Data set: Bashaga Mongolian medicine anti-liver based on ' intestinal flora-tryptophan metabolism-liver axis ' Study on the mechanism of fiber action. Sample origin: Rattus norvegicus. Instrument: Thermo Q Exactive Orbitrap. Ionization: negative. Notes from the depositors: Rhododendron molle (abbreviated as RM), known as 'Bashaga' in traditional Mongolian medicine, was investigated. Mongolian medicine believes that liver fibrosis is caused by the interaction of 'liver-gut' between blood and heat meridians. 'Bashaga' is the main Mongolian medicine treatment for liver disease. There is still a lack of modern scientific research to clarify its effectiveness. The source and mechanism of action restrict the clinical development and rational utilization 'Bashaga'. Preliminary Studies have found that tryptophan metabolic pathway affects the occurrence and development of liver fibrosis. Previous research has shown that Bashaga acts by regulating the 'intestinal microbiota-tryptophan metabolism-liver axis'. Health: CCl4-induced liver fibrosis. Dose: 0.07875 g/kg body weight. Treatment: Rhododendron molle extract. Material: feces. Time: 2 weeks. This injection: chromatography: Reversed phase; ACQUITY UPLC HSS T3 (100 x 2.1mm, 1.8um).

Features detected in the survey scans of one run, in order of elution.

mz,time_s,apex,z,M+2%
351.1815,267,1.4e5,-,-
605.2980,267,1.2e5,-,-
171.0191,267,1.1e5,-,-
909.6084,267,9.7e4,-,-
583.2950,269,5.5e5,1,-
333.1375,269,1.8e5,-,-
195.9053,269,1.3e5,-,-
174.8280,271,5.5e5,-,-
493.3173,271,5.0e5,1,-
461.2910,271,4.8e5,1,-
347.1863,271,3.5e5,-,-
201.8472,271,3.2e5,-,-
262.7688,271,2.3e5,-,-
145.8611,271,1.8e5,-,-
173.8303,271,1.7e5,-,-
222.8737,271,1.5e5,-,-
357.2282,271,1.3e5,-,-
568.1213,271,1.3e5,-,-
463.2706,271,1.2e5,-,-
407.1580,271,9.9e4,-,-
527.3583,271,9.1e4,-,-
524.2860,271,8.6e4,-,-
484.2553,271,8.6e4,-,-
517.3003,271,5.4e4,-,-
357.0614,274,5.8e5,-,-
533.3114,274,4.5e5,1,-
465.2870,274,2.7e5,-,-
419.2801,274,2.4e5,-,-
433.2213,274,2.3e5,-,-
520.3361,274,2.1e5,-,-
531.2981,274,2.0e5,-,-
543.2991,274,1.7e5,-,-
578.2282,274,1.6e5,-,-
447.2755,274,1.5e5,-,-
496.3363,274,1.5e5,-,-
570.1191,274,1.5e5,-,-
445.1139,274,1.1e5,-,-
441.1949,274,1.0e5,-,-
367.1777,274,7.4e4,-,-
227.1284,276,5.8e5,-,-
315.1238,276,5.4e5,-,-
507.3327,276,3.7e5,1,-
377.1999,276,3.5e5,-,-
453.2521,276,3.3e5,-,-
487.3419,276,3.3e5,-,-
491.2420,276,3.1e5,-,-
419.2107,276,2.9e5,-,-
915.4908,276,2.8e5,1,-
465.2379,276,2.7e5,-,-
523.2726,276,2.7e5,-,-
585.3098,276,2.5e5,-,-
529.2835,276,2.3e5,-,-
293.1065,276,2.3e5,-,-
177.0547,276,2.1e5,-,-
555.2113,276,2.0e5,-,-
513.2885,276,1.7e5,-,-
537.2535,276,1.5e5,-,-
549.3432,276,1.5e5,-,-
530.3327,276,1.4e5,-,-
554.2298,276,1.4e5,-,-
416.1820,276,1.2e5,-,-
775.5347,276,1.1e5,-,-
567.2412,276,1.0e5,-,-
541.3745,276,1.0e5,-,-
490.2891,276,9.7e4,-,-
373.1689,278,5.5e5,1,-
126.9038,278,5.4e5,-,-
333.0901,278,4.9e5,-,-
813.5513,278,4.6e5,1,-
451.3061,278,4.2e5,-,-
279.6141,278,4.1e5,2,-
528.3178,278,4.1e5,-,-
371.2438,278,3.7e5,-,-
550.3011,278,3.2e5,-,-
873.6085,278,2.9e5,1,-
226.8006,278,2.8e5,-,-
395.2437,278,2.7e5,-,-
135.9698,278,2.7e5,-,-
521.2600,278,2.6e5,-,-
506.3201,278,2.2e5,-,-
505.3535,278,2.2e5,-,-
829.5462,278,1.8e5,-,-
561.2042,278,1.7e5,-,-
425.2908,278,1.5e5,-,-
586.3598,278,1.3e5,-,-
107.3397,278,1.3e5,-,-
107.3416,278,1.3e5,-,-
499.2371,278,1.2e5,-,-
491.1193,280,4.2e5,-,-
224.8029,280,3.6e5,-,-
547.2941,280,2.8e5,-,-
881.6137,280,1.8e5,-,-
431.2052,280,1.7e5,-,-
941.5099,280,1.4e5,-,-
441.2407,280,1.3e5,-,-
572.2841,280,1.2e5,-,-
540.2719,280,1.0e5,-,-
525.2885,282,2.6e5,-,-
206.9720,282,1.4e5,-,-
417.2645,282,1.2e5,-,-
403.2697,282,1.2e5,-,-
354.2367,282,7.8e4,-,-
522.3148,282,6.9e4,-,-
459.2753,284,3.1e5,-,-
379.2490,284,2.8e5,-,-
171.8333,284,1.5e5,-,-
437.3026,284,1.4e5,-,-
381.1739,287,2.3e5,-,-
542.3158,287,1.5e5,-,-
861.2448,287,1.5e5,-,-
406.1904,287,9.9e4,-,-
589.3018,287,7.9e4,-,-
571.3488,287,5.3e4,-,-
675.3061,289,5.3e5,1,-
526.2478,289,4.0e5,-,-
369.0911,289,3.3e5,-,-
393.2646,289,2.4e5,1,-
211.1332,289,2.0e5,-,-
359.2802,289,1.8e5,-,-
511.2732,289,1.8e5,-,-
571.3265,289,1.7e5,-,-
457.2628,289,1.7e5,-,-
321.1704,289,1.6e5,-,-
549.2526,289,1.5e5,-,-
313.0968,289,1.4e5,-,-
399.2374,289,1.4e5,-,-
309.1272,289,8.9e4,-,-
257.0817,291,4.1e5,-,-
299.1861,291,2.3e5,-,-
260.7717,291,1.7e5,-,-
543.3140,291,1.6e5,-,-
216.0126,291,8.6e4,-,-
469.2958,291,5.4e4,-,-
535.2733,293,3.9e5,1,-
552.3183,293,3.6e5,-,-
253.1443,293,3.6e5,1,-
221.0813,293,3.4e5,-,-
325.2018,293,2.9e5,-,-
535.3636,293,2.5e5,-,-
462.3221,293,1.9e5,-,-
335.2227,293,1.8e5,-,-
520.3640,293,1.8e5,-,-
557.3123,293,1.8e5,-,-
333.2071,293,1.7e5,-,-
177.0911,293,1.6e5,-,-
379.2124,293,1.3e5,-,-
264.7665,293,1.2e5,-,-
394.2444,293,1.1e5,-,-
559.3486,293,9.6e4,-,-
417.2302,293,9.4e4,-,-
287.7908,293,8.8e4,-,-
513.2519,293,8.3e4,-,-
567.3536,293,6.8e4,-,-
515.3212,293,4.9e4,-,-
465.3039,293,2.9e4,-,-
323.1862,295,5.7e5,1,-
515.3013,295,4.3e5,1,-
553.2106,295,4.3e5,-,-
397.1677,295,2.0e5,-,-
837.5489,295,1.8e5,-,-
401.2001,295,1.7e5,-,-
539.2277,295,1.6e5,-,-
361.2023,295,1.3e5,-,-
369.1377,295,1.1e5,-,-
465.2382,295,1.1e5,-,-
524.3315,295,1.0e5,-,-
363.2540,295,9.5e4,-,-
497.2214,295,9.2e4,-,-
304.9140,295,8.5e4,-,-
549.2881,295,7.6e4,-,-
447.2754,295,6.8e4,-,-
441.2856,295,6.1e4,-,-
501.2853,297,3.1e5,-,-
391.2489,297,2.8e5,-,-
551.3032,297,2.6e5,-,-
529.3196,297,1.3e5,-,-
387.2189,297,1.2e5,-,-
529.3379,297,1.1e5,-,-
413.1997,297,9.1e4,-,-
596.1920,297,8.9e4,-,-
547.3269,297,7.4e4,-,-
289.7879,297,7.1e4,-,-
441.1948,297,6.6e4,-,-
443.2568,299,3.1e5,-,-
293.1394,299,2.1e5,-,-
222.8737,299,1.6e5,-,-
224.8706,299,1.3e5,-,-
470.2758,299,1.3e5,-,-
231.9313,299,9.1e4,-,-
271.1551,299,7.8e4,-,-
280.6220,299,7.3e4,-,-
188.8606,299,7.2e4,-,-
429.2643,302,5.2e5,-,-
478.3259,302,2.4e5,-,-
323.1533,302,2.3e5,-,-
357.1343,302,2.0e5,-,-
349.2382,302,1.8e5,-,-
492.2588,302,1.7e5,-,-
433.2957,302,1.6e5,-,-
343.2122,302,1.5e5,-,-
303.1090,302,1.2e5,-,-
228.1600,302,1.1e5,-,-
633.3641,302,1.1e5,-,-
297.1705,302,8.6e4,-,-
352.2209,302,7.8e4,-,-
467.3012,302,6.4e4,-,-
469.2436,302,4.1e4,-,-
243.8989,304,4.3e5,-,-
209.9483,304,2.7e5,-,-
285.2070,304,2.6e5,-,-
611.3446,304,2.3e5,1,-
201.8013,304,1.4e5,-,-
566.3334,304,1.3e5,-,-
255.8220,304,1.2e5,-,-
257.8190,304,1.1e5,-,-
331.1558,304,9.8e4,-,-
219.8448,304,9.8e4,-,-
224.8264,304,9.3e4,-,-
241.1442,304,8.0e4,-,-
511.3639,304,7.3e4,-,-
558.3111,304,7.2e4,-,-
315.1268,304,6.3e4,-,-
495.2781,304,6.3e4,-,-
211.9459,304,6.2e4,-,-
527.3579,304,5.4e4,-,-
146.9222,304,5.2e4,-,-
480.3045,304,4.5e4,-,-
466.2345,306,2.4e5,-,-
457.2638,306,1.3e5,-,-
498.2497,306,1.2e5,-,-
315.1091,306,1.0e5,2,-
226.8690,306,6.1e4,-,-
207.9305,306,5.7e4,-,-
259.8160,306,4.5e4,-,-
471.2756,308,3.9e5,1,-
449.1850,308,3.6e5,-,-
307.1186,308,3.4e5,1,-
471.2422,308,3.2e5,1,-
431.2436,308,2.8e5,-,-
158.9775,308,1.5e5,-,-
291.1238,308,1.3e5,-,-
545.3144,308,1.0e5,-,-
392.1833,308,6.8e4,-,-
339.2175,308,5.9e4,-,-
221.8419,308,4.7e4,-,-
313.2384,310,5.7e5,1,-
553.3197,310,4.2e5,1,-
225.9261,310,3.4e5,-,-
272.0564,310,3.3e5,-,-
186.8968,310,2.6e5,-,-
170.8831,310,2.4e5,-,-
526.3207,310,2.4e5,-,-
385.2055,310,2.3e5,-,-
225.0552,310,1.8e5,-,-
498.3519,310,1.6e5,-,-
537.3794,310,1.4e5,-,-
518.2120,310,1.2e5,-,-
161.8747,310,9.3e4,-,-
292.6220,310,8.0e4,-,-
103.9188,310,6.9e4,-,-
213.9160,310,5.8e4,-,-
381.1919,310,5.8e4,-,-
559.2573,310,4.4e4,-,-
216.8763,313,4.8e5,-,-
195.9052,313,3.5e5,-,-
327.1811,313,2.9e5,-,-
124.8900,313,2.6e5,-,-
145.8611,313,2.2e5,-,-
443.2413,313,1.7e5,-,-
185.8648,313,1.6e5,-,-
492.3415,313,1.5e5,-,-
507.2779,313,1.4e5,-,-
159.8776,313,1.2e5,-,-
212.8840,313,1.2e5,-,-
222.8293,313,9.7e4,-,-
636.2456,313,9.2e4,-,-
188.8938,313,8.9e4,-,-
469.2618,313,8.5e4,-,-
395.2082,313,7.3e4,-,-
453.2620,313,6.9e4,-,-
193.8147,313,6.4e4,-,-
181.9165,313,5.8e4,-,-
240.9018,313,5.3e4,-,-
435.2055,313,4.9e4,-,-
457.2828,315,4.4e5,-,-
245.8945,315,1.8e5,-,-
455.2412,315,1.7e5,-,-
619.2555,315,1.5e5,-,-
469.2263,315,1.3e5,-,-
480.3412,315,1.1e5,-,-
469.3173,315,8.1e4,-,-
563.2682,315,7.5e4,-,-
213.8825,315,6.7e4,-,-
481.2802,315,6.1e4,-,-
541.3151,317,4.8e5,1,-
591.3184,317,4.0e5,-,-
495.2961,317,2.7e5,-,-
293.1792,317,2.7e5,-,-
321.2069,317,1.3e5,-,-
139.8716,317,1.2e5,-,-
177.0911,317,1.0e5,-,-
357.2648,317,9.2e4,-,-
337.2385,317,8.9e4,-,-
407.2086,317,7.2e4,-,-
409.2233,317,5.8e4,-,-
176.0343,317,5.1e4,-,-
498.2895,319,5.7e5,-,-
302.0669,319,5.5e5,-,-
521.2584,319,4.0e5,1,-
357.1741,319,3.3e5,-,-
535.2370,319,2.6e5,-,-
522.3263,319,1.5e5,-,-
621.2089,319,1.4e5,-,-
285.1260,319,1.2e5,-,-
383.2228,319,1.1e5,-,-
549.2524,319,1.1e5,-,-
502.2889,319,8.6e4,-,-
166.8322,319,6.2e4,-,-
207.1020,321,5.6e5,-,-
555.3311,321,4.8e5,1,-
572.3204,321,3.7e5,1,-
251.0922,321,2.9e5,-,-
317.0664,321,2.6e5,-,-
640.2346,321,1.8e5,-,-
179.1068,321,1.7e5,-,-
255.1601,321,1.4e5,-,-
617.3008,321,1.4e5,-,-
625.2042,321,1.0e5,-,-
570.3147,321,8.0e4,-,-
631.2790,321,5.8e4,-,-
373.1688,323,1.4e5,-,-
325.1654,323,7.6e4,-,-
320.8862,323,6.9e4,-,-
893.6126,323,5.9e4,-,-
503.2319,325,5.1e5,-,-
208.9358,325,2.6e5,-,-
402.3125,325,1.1e5,-,-
207.9180,325,8.5e4,-,-
164.9263,325,8.5e4,-,-
181.0708,325,7.8e4,-,-
570.3646,325,7.2e4,-,-
176.9612,328,4.7e5,-,-
146.9604,328,3.4e5,-,-
401.2004,328,2.0e5,-,-
377.2332,328,1.8e5,-,-
351.1844,328,1.8e5,-,-
528.3181,328,1.5e5,-,-
475.3434,328,1.3e5,-,-
484.3374,328,1.3e5,-,-
415.3177,328,1.1e5,-,-
415.2486,328,1.0e5,-,-
520.2916,328,1.0e5,-,-
797.5566,328,8.0e4,-,-
149.9934,328,7.6e4,-,-
405.1946,328,7.1e4,-,-
470.2764,328,7.0e4,-,-
249.9968,328,7.0e4,-,-
526.3035,328,5.7e4,-,-
178.9482,328,3.1e4,-,-
391.1549,330,4.5e5,-,-
525.2887,330,3.7e5,-,-
423.2057,330,3.1e5,-,-
464.3096,330,3.1e5,-,-
799.5719,330,2.3e5,-,-
468.2602,330,2.3e5,-,-
477.3584,330,1.9e5,-,-
546.2822,330,1.8e5,-,-
433.2959,330,1.7e5,-,-
527.1491,330,1.7e5,-,-
369.1374,330,1.6e5,-,-
383.2077,330,1.4e5,-,-
129.9746,330,1.4e5,-,-
525.1524,330,1.3e5,-,-
524.2761,330,1.3e5,-,-
409.2056,330,1.3e5,-,-
379.2491,330,1.2e5,-,-
433.2231,330,9.9e4,-,-
393.2649,330,9.1e4,-,-
450.2940,330,8.3e4,-,-
582.2127,330,8.0e4,-,-
547.3261,330,7.9e4,-,-
586.3218,330,7.8e4,-,-
392.1830,330,7.2e4,-,-
462.3311,330,6.5e4,-,-
191.9454,332,4.9e5,-,-
580.1973,332,2.5e5,1,-
204.9564,332,2.0e5,-,-
495.2965,332,2.0e5,-,-
197.8891,332,1.6e5,-,-
483.3325,332,1.5e5,-,-
438.2406,332,1.3e5,-,-
126.8798,332,1.2e5,-,-
170.8699,332,1.1e5,-,-
153.8989,332,1.1e5,-,-
510.3535,332,9.0e4,-,-
128.8769,332,8.9e4,-,-
148.9661,332,5.4e4,-,-
469.2960,334,3.6e5,-,-
496.3359,334,1.9e5,-,-
879.6337,336,4.2e5,-,-
